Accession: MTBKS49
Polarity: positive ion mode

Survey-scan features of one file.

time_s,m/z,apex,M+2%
946,677.375,6.4e1,-
946,449.265,6.2e1,-
946,804.501,5.1e1,-
946,722.455,3.7e1,-
946,747.503,1.8e2,-
946,780.532,1.7e2,-
946,729.458,1.6e2,-
946,431.257,1.3e2,-
946,795.572,8.7e1,-
946,261.221,7.6e1,-
946,449.271,6.3e1,-
946,663.378,4.8e1,-
946,334.275,3.8e1,-
947,595.477,1.3e2,-
947,311.257,1.2e2,-
947,445.233,1.2e2,-
947,405.241,1.1e2,-
947,768.554,9.5e1,-
947,586.453,9.4e1,-
947,578.275,6.9e1,-
947,249.188,5.8e1,-
947,758.577,5.6e1,-
947,719.412,5.3e1,-
947,856.525,3.8e1,-
947,608.295,3.8e1,-
947,780.538,1.7e2,-
947,732.475,5.9e1,-
947,802.474,5.0e1,-
948,803.474,9.1e1,-
948,693.390,3.9e1,-
948,824.563,1.6e2,32
948,786.494,1.3e2,-
948,724.494,9.9e1,-
948,743.474,8.3e1,-
948,577.286,6.4e1,-
948,391.289,5.2e1,-
949,824.556,1.8e2,28
949,768.570,9.7e1,-
949,845.495,8.4e1,-
949,745.453,8.1e1,-
949,600.428,7.9e1,-
949,763.467,7.8e1,-
949,607.302,6.8e1,-
949,742.549,6.0e1,-
949,964.619,4.9e1,-
949,839.510,3.8e1,-
950,570.505,1.2e2,-
950,754.521,8.2e1,-
950,601.433,8.2e1,-
950,845.484,7.8e1,-
950,732.459,5.3e1,-
950,102.074,3.8e1,-
950,738.548,1.6e2,-
950,617.432,1.2e2,-
950,726.502,6.7e1,-
950,643.258,5.6e1,-
950,791.530,4.9e1,-
950,703.412,4.4e1,-
950,699.440,4.0e1,-
950,697.392,3.7e1,-
951,599.422,7.9e1,-
951,615.401,6.4e1,-
951,569.427,5.0e1,-
951,589.478,7.2e1,-
951,822.540,6.5e1,-
951,391.280,5.4e1,-
951,144.984,5.3e1,-
951,764.495,5.0e1,-
951,679.407,4.9e1,-
951,954.571,4.7e1,-
951,718.576,4.4e1,-
951,958.647,3.7e1,-
952,554.519,1.4e2,-
952,739.549,7.4e1,-
952,663.387,5.5e1,-
952,593.275,4.5e1,-
952,584.447,3.7e1,-
952,827.515,1.1e2,-
952,742.544,7.9e1,-
952,489.352,5.8e1,-
952,963.613,5.1e1,-
952,563.471,5.0e1,-
953,827.503,1.1e2,-
953,555.516,6.0e1,-
953,757.479,4.1e1,-
954,745.434,5.0e1,-
954,764.487,4.4e1,-
954,659.258,4.1e1,-
954,717.578,1.3e2,-
954,550.629,5.7e1,-
954,871.516,4.3e1,-
954,823.553,4.2e1,-
954,283.270,3.8e1,-
955,781.486,1.0e2,-
955,670.272,5.4e1,-
955,721.439,5.1e1,-
955,335.263,5.0e1,-
955,681.422,4.5e1,-
955,787.476,1.4e2,-
955,571.469,8.9e1,-
